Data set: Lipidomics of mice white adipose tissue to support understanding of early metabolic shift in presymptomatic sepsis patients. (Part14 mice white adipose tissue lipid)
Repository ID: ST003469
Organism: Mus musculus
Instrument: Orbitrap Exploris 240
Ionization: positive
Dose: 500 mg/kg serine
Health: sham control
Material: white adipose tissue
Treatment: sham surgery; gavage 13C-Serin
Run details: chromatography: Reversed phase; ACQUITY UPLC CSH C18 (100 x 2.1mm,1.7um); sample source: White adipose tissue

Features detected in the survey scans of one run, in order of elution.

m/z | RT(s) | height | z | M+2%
892.244 | 863 | 2.8e6 | 1 | 78
604.603 | 863 | 1.9e6 | 1 | -
695.703 | 863 | 1.6e6 | 1 | 16
713.548 | 863 | 8.6e5 | 1 | -
705.723 | 863 | 7.8e5 | 1 | -
812.697 | 863 | 7.5e5 | 1 | -
834.679 | 863 | 5.5e5 | 1 | -
1354.256 | 863 | 4.7e5 | 1 | 89
660.569 | 863 | 4.1e5 | - | -
657.585 | 863 | 3.7e5 | - | -
697.574 | 864 | 2.1e6 | 1 | 10
720.614 | 864 | 1.7e6 | 1 | -
1233.275 | 864 | 8.6e5 | 1 | 55
725.570 | 864 | 7.2e5 | - | -
1232.274 | 864 | 6.2e5 | - | -
1176.210 | 864 | 6.0e5 | 1 | -
776.677 | 864 | 5.8e5 | 1 | -
741.543 | 864 | 5.1e5 | 1 | -
734.666 | 864 | 4.1e5 | - | -
1307.401 | 864 | 3.9e5 | 1 | -
666.603 | 865 | 4.5e6 | 1 | -
671.559 | 865 | 3.4e6 | 1 | -
687.533 | 865 | 1.4e6 | - | -
606.618 | 865 | 1.2e6 | 1 | -
817.715 | 865 | 9.9e5 | 1 | -
1476.241 | 865 | 8.1e5 | - | -
679.708 | 865 | 7.2e5 | 1 | -
1481.241 | 865 | 5.3e5 | - | -
1249.331 | 865 | 3.2e5 | 1 | 84
906.260 | 865 | 3.6e6 | 1 | 75
1262.355 | 865 | 2.1e6 | 1 | -
1478.241 | 865 | 1.3e6 | 1 | 71
1273.259 | 865 | 6.0e5 | - | -
616.463 | 866 | 4.0e5 | - | -
1306.399 | 866 | 3.4e5 | - | -
1382.290 | 866 | 4.0e6 | 1 | -
1370.207 | 866 | 3.8e6 | 1 | 60
1369.164 | 866 | 3.6e6 | 1 | 87
1389.306 | 866 | 2.7e6 | 1 | -
1368.164 | 866 | 2.4e6 | - | -
1371.601 | 866 | 2.2e6 | 1 | 40
1369.559 | 866 | 2.1e6 | 1 | 75
1334.344 | 866 | 1.4e6 | 1 | 75
1369.103 | 866 | 1.3e6 | 2 | -
1126.392 | 866 | 1.3e6 | 1 | 75
359.028 | 866 | 1.2e6 | - | -
299.062 | 866 | 1.2e6 | - | -
1354.357 | 866 | 1.2e6 | 1 | -
1113.339 | 866 | 1.1e6 | - | -
355.070 | 866 | 1.1e6 | - | -
389.397 | 866 | 9.6e5 | - | -
285.010 | 866 | 8.7e5 | - | -
268.978 | 866 | 8.3e5 | - | -
1112.341 | 866 | 8.0e5 | - | -
1439.462 | 866 | 7.6e5 | - | -
288.922 | 866 | 7.4e5 | - | -
1353.350 | 866 | 6.7e5 | - | -
1441.458 | 866 | 5.8e5 | - | -
342.103 | 866 | 5.8e5 | - | -
1333.222 | 866 | 5.5e5 | - | -
429.089 | 866 | 5.2e5 | - | -
342.471 | 866 | 4.9e5 | - | -
342.353 | 866 | 4.8e5 | - | -
342.602 | 866 | 4.7e5 | 2 | -
342.720 | 866 | 4.3e5 | - | -
593.598 | 866 | 4.3e5 | - | -
1420.389 | 866 | 4.2e5 | 1 | -
468.389 | 866 | 3.9e5 | - | -
342.852 | 866 | 3.8e5 | - | -
1394.400 | 866 | 3.7e5 | - | -
432.280 | 866 | 3.5e5 | - | -
629.195 | 866 | 3.4e5 | - | -
240.096 | 866 | 3.3e5 | - | -
1470.455 | 866 | 3.3e5 | - | -
202.078 | 867 | 4.1e6 | 1 | -
1409.409 | 867 | 2.0e6 | - | -
1368.603 | 867 | 1.9e6 | - | -
1395.397 | 867 | 1.5e6 | - | -
203.086 | 867 | 9.5e5 | - | -
1369.666 | 867 | 9.0e5 | - | -
950.285 | 867 | 5.9e5 | 1 | 93
1383.394 | 867 | 4.7e5 | 1 | 88
788.481 | 867 | 4.2e5 | - | -
652.588 | 867 | 4.2e5 | - | -
225.043 | 867 | 4.1e5 | - | -
445.120 | 867 | 3.8e5 | - | -
1309.399 | 867 | 3.4e5 | 1 | -
614.484 | 867 | 3.4e5 | - | -
671.614 | 868 | 9.8e5 | - | -
1084.302 | 868 | 3.4e5 | 1 | -
829.716 | 868 | 1.6e6 | 1 | -
1102.211 | 868 | 7.6e5 | 1 | -
928.761 | 868 | 4.2e5 | 1 | -
953.286 | 868 | 3.3e5 | - | -
1100.214 | 869 | 6.7e5 | 1 | -
1190.263 | 869 | 3.9e5 | - | -
1040.245 | 870 | 1.2e6 | 1 | 86
1234.363 | 871 | 5.8e5 | 1 | -
1300.367 | 871 | 4.1e5 | 1 | -
592.676 | 872 | 3.1e6 | 1 | 10
1326.322 | 872 | 2.5e6 | - | -
661.538 | 872 | 3.5e5 | 1 | -
962.322 | 873 | 1.1e6 | 1 | 83
656.582 | 873 | 7.7e5 | - | -
650.644 | 873 | 7.1e5 | - | -
1369.276 | 873 | 4.3e5 | - | -
659.558 | 873 | 3.5e5 | - | -
1294.285 | 874 | 6.4e5 | 1 | 104
1361.308 | 874 | 6.0e5 | - | -
1250.233 | 874 | 3.7e5 | - | -
1322.322 | 874 | 4.0e6 | - | -
682.598 | 874 | 3.9e6 | 1 | 13
1216.401 | 874 | 2.3e6 | 1 | -
1211.294 | 874 | 1.9e6 | 1 | 24
687.554 | 874 | 1.6e6 | 1 | 15
1327.322 | 874 | 1.4e6 | 1 | 30
738.661 | 874 | 1.3e6 | 1 | -
703.528 | 874 | 9.2e5 | 1 | -
724.644 | 874 | 7.3e5 | - | -
844.277 | 874 | 6.7e5 | 1 | 70
725.649 | 874 | 5.8e5 | - | -
203.081 | 874 | 5.0e5 | - | -
1230.408 | 875 | 2.0e6 | 1 | 97
203.086 | 875 | 9.0e5 | - | -
1229.400 | 875 | 8.2e5 | - | -
1215.385 | 875 | 6.1e5 | - | -
355.070 | 875 | 6.1e5 | - | -
359.029 | 875 | 4.7e5 | - | -
1112.288 | 875 | 4.1e5 | 1 | -
268.978 | 875 | 4.1e5 | - | -
1075.308 | 875 | 3.4e5 | - | -
1174.353 | 875 | 3.4e5 | - | -
999.290 | 875 | 3.3e5 | - | -
549.507 | 875 | 3.3e5 | - | -
1356.318 | 876 | 1.6e6 | 1 | -
729.543 | 876 | 1.1e6 | 1 | 25
713.569 | 876 | 1.9e6 | 1 | 16
764.676 | 876 | 1.6e6 | 1 | -
750.661 | 876 | 8.7e5 | 1 | -
832.278 | 876 | 7.8e5 | 1 | 62
1130.331 | 876 | 7.3e5 | 1 | 97
1354.334 | 876 | 7.1e5 | 1 | -
755.559 | 876 | 5.6e5 | - | -
1262.364 | 877 | 3.3e6 | 1 | 89
1261.377 | 877 | 1.7e6 | - | -
1260.377 | 877 | 1.3e6 | - | -
739.586 | 877 | 8.1e5 | - | -
736.640 | 877 | 7.7e5 | 1 | -
790.692 | 877 | 6.2e5 | - | -
1041.246 | 877 | 4.7e5 | - | -
1234.325 | 877 | 3.8e5 | - | -
776.676 | 877 | 3.3e5 | - | -
1084.346 | 878 | 6.6e5 | 1 | 86
636.629 | 879 | 3.0e6 | 1 | -
1056.277 | 879 | 2.3e6 | 1 | 93
658.612 | 879 | 1.8e6 | 1 | -
709.719 | 879 | 9.4e5 | 1 | -
618.619 | 879 | 9.3e5 | 1 | -
760.646 | 879 | 7.5e5 | 1 | -
734.629 | 880 | 2.1e6 | 1 | -
1407.363 | 880 | 6.4e5 | 1 | -
1444.707 | 880 | 6.4e5 | - | -
781.578 | 880 | 4.5e5 | - | -
740.589 | 880 | 4.3e5 | - | -
1427.382 | 880 | 3.9e5 | - | -
680.620 | 880 | 3.8e5 | - | -
283.175 | 880 | 3.5e5 | - | -
285.010 | 880 | 3.3e5 | - | -
226.952 | 880 | 3.3e5 | - | -
1470.430 | 880 | 4.4e6 | 1 | -
1484.439 | 880 | 3.3e6 | 1 | -
1443.166 | 880 | 2.0e6 | 1 | 81
1443.219 | 880 | 1.8e6 | 1 | 99
1442.167 | 880 | 1.4e6 | - | -
1443.642 | 880 | 1.2e6 | 1 | -
1463.326 | 880 | 1.2e6 | 1 | -
1446.637 | 880 | 9.7e5 | - | -
1412.371 | 880 | 9.3e5 | - | -
1483.425 | 880 | 8.5e5 | - | -
1428.374 | 880 | 8.4e5 | 1 | 82
620.635 | 880 | 7.3e5 | 1 | -
1443.099 | 880 | 7.2e5 | 1 | -
1469.426 | 880 | 6.5e5 | - | -
359.028 | 880 | 5.7e5 | - | -
355.070 | 880 | 5.4e5 | - | -
746.629 | 880 | 4.6e5 | 1 | -
1446.096 | 880 | 4.5e5 | - | -
304.300 | 880 | 3.7e5 | - | -
791.695 | 880 | 3.5e5 | - | -
777.235 | 880 | 3.3e5 | - | -
1416.278 | 881 | 1.8e6 | 1 | -
295.957 | 881 | 3.9e5 | - | -
685.436 | 881 | 3.4e5 | - | -
772.645 | 882 | 4.1e5 | 1 | -
1360.311 | 883 | 9.5e5 | - | -
996.309 | 883 | 7.6e5 | 1 | 94
1415.376 | 883 | 6.8e5 | 1 | -
967.264 | 884 | 1.8e6 | 1 | 55
966.263 | 884 | 1.7e6 | - | -
1200.410 | 884 | 7.8e5 | 1 | 108
1172.374 | 884 | 4.4e5 | 1 | -
1186.383 | 884 | 3.3e5 | 1 | -
786.661 | 885 | 5.3e5 | 1 | -
1422.275 | 885 | 5.2e5 | - | -
708.512 | 885 | 4.9e5 | - | -
904.759 | 885 | 4.3e5 | 1 | 36
1065.427 | 885 | 3.3e5 | 1 | -
1272.128 | 885 | 4.3e6 | 1 | 43
663.533 | 885 | 4.1e6 | 1 | 15
607.566 | 885 | 1.7e6 | 1 | 12
684.651 | 885 | 1.3e6 | 1 | -
670.634 | 885 | 1.2e6 | 1 | -
341.305 | 885 | 1.1e6 | 1 | -
930.775 | 885 | 7.9e5 | 1 | -
846.293 | 885 | 7.3e5 | 1 | 74
715.545 | 885 | 5.9e5 | 1 | -
625.577 | 885 | 5.4e5 | 1 | -
935.732 | 885 | 4.5e5 | 1 | 28
1288.103 | 885 | 4.3e5 | 1 | -
696.614 | 885 | 4.2e5 | 1 | -
698.666 | 885 | 4.0e5 | 1 | -
1472.339 | 886 | 8.1e5 | 1 | -
1040.245 | 886 | 4.7e5 | - | -
1308.383 | 886 | 4.3e5 | 1 | -
1425.445 | 886 | 3.4e5 | - | -
694.635 | 887 | 9.9e5 | 1 | 13
668.619 | 887 | 8.1e5 | 1 | -
673.575 | 888 | 7.8e5 | 1 | -
722.629 | 889 | 3.8e5 | 1 | -
1369.184 | 889 | 3.0e6 | 1 | 84
1211.292 | 889 | 1.3e6 | - | -
1368.183 | 890 | 2.0e6 | - | -
1290.419 | 890 | 1.6e6 | 1 | -
1304.428 | 890 | 1.5e6 | 1 | 97
1424.245 | 890 | 1.3e6 | 1 | -
1263.587 | 890 | 7.7e5 | 1 | 74
1303.419 | 890 | 6.9e5 | - | -
1159.184 | 890 | 6.6e5 | 1 | -
1249.235 | 890 | 6.5e5 | 1 | -
1263.198 | 890 | 5.4e5 | 1 | 85
1309.305 | 890 | 5.2e5 | - | -
1285.324 | 890 | 4.6e5 | 1 | 52
1296.281 | 890 | 4.6e5 | 1 | 54
1428.351 | 890 | 4.2e5 | 1 | -
1185.306 | 890 | 4.2e5 | - | -
1311.304 | 890 | 4.2e5 | - | -
906.259 | 890 | 3.8e5 | 1 | 67
908.791 | 890 | 3.3e5 | 1 | -
1458.231 | 891 | 3.4e6 | - | -
1326.321 | 891 | 2.9e6 | 1 | -
1457.329 | 891 | 9.0e5 | - | -
1430.347 | 891 | 7.2e5 | 1 | 63
1263.547 | 891 | 5.8e5 | 1 | 70
608.635 | 891 | 4.2e5 | - | -
996.310 | 891 | 3.8e5 | 1 | 100
355.070 | 891 | 3.6e5 | - | -
1187.306 | 891 | 3.4e5 | - | -
1329.320 | 891 | 3.3e5 | 1 | -
359.029 | 891 | 3.8e5 | - | -
1354.244 | 891 | 3.5e5 | 1 | -
1278.332 | 892 | 2.5e6 | 1 | -
1036.341 | 892 | 8.5e5 | 1 | 96
720.651 | 892 | 6.2e5 | 1 | -
1205.351 | 892 | 4.7e5 | - | -
917.254 | 892 | 3.5e5 | 2 | -
299.062 | 892 | 3.5e5 | - | -
1336.401 | 893 | 1.7e6 | - | -
1334.396 | 893 | 1.0e6 | 1 | -
1413.373 | 893 | 9.1e5 | 1 | -
684.614 | 893 | 5.1e5 | 1 | -
650.645 | 893 | 3.0e6 | 1 | 12
672.627 | 893 | 1.9e6 | 1 | 13
632.634 | 893 | 8.9e5 | 1 | -
723.734 | 893 | 8.8e5 | 1 | 14
694.635 | 894 | 8.9e5 | 1 | -
634.649 | 894 | 4.7e5 | 1 | -
1158.362 | 894 | 3.6e5 | 1 | 103
965.339 | 895 | 2.7e6 | 1 | 47
964.338 | 895 | 2.7e6 | - | -
918.300 | 895 | 3.2e5 | 1 | 74
732.617 | 895 | 1.3e6 | 1 | 13
738.549 | 895 | 1.2e6 | 1 | 18
800.716 | 895 | 6.3e5 | 1 | -
753.547 | 895 | 4.2e5 | 1 | -
744.654 | 896 | 3.2e6 | 1 | 14
758.670 | 896 | 2.8e6 | 1 | 13
1365.280 | 896 | 2.8e6 | 1 | 90
1364.279 | 896 | 2.0e6 | - | -
786.701 | 896 | 5.3e5 | 1 | -
1336.246 | 896 | 4.0e5 | 1 | -
1147.327 | 897 | 1.7e6 | 1 | 67
1146.326 | 897 | 1.4e6 | - | -
1339.302 | 897 | 4.4e5 | - | -
1202.391 | 897 | 3.4e5 | 1 | 96
1401.265 | 898 | 2.5e6 | 1 | -
1398.266 | 898 | 1.9e6 | - | -
812.655 | 898 | 8.6e5 | 1 | -
1404.261 | 898 | 5.8e5 | - | -
1399.266 | 899 | 2.8e6 | - | -
710.629 | 899 | 6.7e5 | 1 | 22
1275.430 | 899 | 6.1e5 | 1 | 74
1274.428 | 899 | 4.5e5 | - | -
1454.329 | 899 | 6.6e5 | - | -
741.601 | 899 | 5.5e5 | 1 | -
736.645 | 900 | 1.1e6 | 1 | 18
792.708 | 900 | 4.0e5 | 1 | -
1400.265 | 901 | 3.1e6 | - | -
762.661 | 901 | 1.2e6 | 1 | 24
1403.263 | 901 | 1.1e6 | - | -
767.616 | 901 | 5.6e5 | 1 | -
818.722 | 901 | 4.4e5 | 1 | -
783.590 | 901 | 3.5e5 | 1 | -
1082.383 | 902 | 4.5e6 | 1 | 95
1040.283 | 902 | 9.3e5 | 1 | 99
953.765 | 902 | 5.6e5 | 2 | -
1458.330 | 902 | 5.2e5 | 1 | -
1455.330 | 903 | 8.8e5 | 1 | -
932.789 | 903 | 3.4e5 | 1 | -
852.708 | 903 | 3.2e5 | 1 | -
1297.347 | 903 | 6.4e5 | 1 | 65
1337.200 | 903 | 4.7e5 | 1 | -
1377.442 | 903 | 3.8e5 | - | -
906.776 | 903 | 3.7e5 | - | -
817.610 | 904 | 3.5e6 | 1 | 19
1364.435 | 904 | 1.0e6 | 1 | 105
1378.445 | 904 | 9.0e5 | 1 | 105
788.676 | 905 | 2.5e6 | 1 | 19
868.717 | 905 | 1.5e6 | 1 | 24
833.584 | 905 | 1.4e6 | 1 | 23
840.686 | 905 | 1.3e6 | 1 | 20
854.703 | 905 | 1.3e6 | 1 | 26
1339.305 | 905 | 1.1e6 | 1 | 80
793.631 | 905 | 1.1e6 | 1 | 97
809.605 | 905 | 5.9e5 | 1 | 32
844.740 | 905 | 5.7e5 | 1 | 20
920.312 | 905 | 5.1e5 | 1 | 77
1296.349 | 905 | 4.8e5 | - | -
1408.414 | 906 | 4.2e5 | - | -
1279.366 | 906 | 3.9e5 | 1 | 65
1352.345 | 907 | 1.4e6 | 1 | -
1409.414 | 907 | 6.4e5 | - | -
1248.249 | 908 | 1.7e6 | 1 | -
814.692 | 909 | 1.5e6 | 1 | 21
819.648 | 909 | 7.3e5 | 1 | 20
1110.360 | 909 | 6.5e5 | 1 | -
835.622 | 909 | 6.0e5 | 1 | 23
870.754 | 909 | 4.5e5 | 1 | -
1491.315 | 909 | 4.1e5 | 1 | 43
1491.010 | 909 | 3.5e5 | 1 | 39
1440.991 | 910 | 1.2e6 | 1 | 41
1445.945 | 910 | 3.5e5 | 1 | -
856.739 | 911 | 3.7e5 | 1 | -
990.774 | 911 | 7.8e5 | 2 | -
990.273 | 911 | 4.0e5 | - | -
590.624 | 911 | 3.6e5 | 1 | -
1292.385 | 912 | 3.7e6 | 1 | -
840.707 | 912 | 3.3e6 | 1 | 20
1038.357 | 912 | 1.6e6 | 1 | 92
845.663 | 912 | 1.1e6 | 1 | 19
896.772 | 912 | 1.1e6 | 1 | 22
882.755 | 912 | 1.1e6 | 1 | -
861.637 | 912 | 8.7e5 | 1 | 21
868.740 | 912 | 7.7e5 | 1 | -
1349.448 | 912 | 5.1e5 | 1 | 99
1348.448 | 912 | 3.8e5 | - | -
1471.959 | 913 | 1.6e6 | 1 | 42
1449.980 | 913 | 1.0e6 | 1 | 35
776.675 | 913 | 5.3e5 | 1 | -
675.591 | 913 | 4.9e5 | 1 | -
670.635 | 913 | 4.6e5 | 1 | -
1493.939 | 913 | 3.7e5 | 1 | 41
841.246 | 915 | 1.0e6 | 2 | -
1356.309 | 915 | 4.5e5 | - | -
802.691 | 915 | 8.5e5 | 1 | -
1489.319 | 916 | 4.4e5 | 1 | -
807.647 | 916 | 3.3e5 | 1 | -
1452.462 | 917 | 8.3e5 | 1 | 107
1438.457 | 917 | 6.9e5 | 1 | -
1451.457 | 917 | 3.8e5 | - | -
1190.283 | 917 | 3.8e5 | 1 | 42
1156.402 | 917 | 3.8e6 | 1 | 104
866.724 | 917 | 2.2e6 | 1 | -
871.679 | 917 | 1.0e6 | 1 | 21
887.653 | 917 | 9.0e5 | 1 | 24
828.708 | 917 | 8.3e5 | 1 | -
833.663 | 917 | 5.0e5 | 1 | -
908.771 | 917 | 4.7e5 | 1 | -
884.769 | 917 | 3.7e5 | 1 | -
1212.465 | 917 | 3.3e5 | 1 | 109
1114.300 | 918 | 6.2e5 | 1 | 94
922.789 | 918 | 4.7e5 | 1 | 26
712.645 | 919 | 5.4e5 | 1 | -
1426.369 | 919 | 7.1e5 | 1 | -
854.723 | 920 | 3.4e6 | 1 | 20
892.740 | 920 | 1.7e6 | 1 | 26
897.696 | 920 | 7.9e5 | 1 | 24
913.668 | 920 | 6.8e5 | 1 | 28
948.802 | 920 | 4.8e5 | 1 | 29
738.661 | 920 | 4.1e5 | 1 | -
934.786 | 920 | 3.6e5 | 1 | -
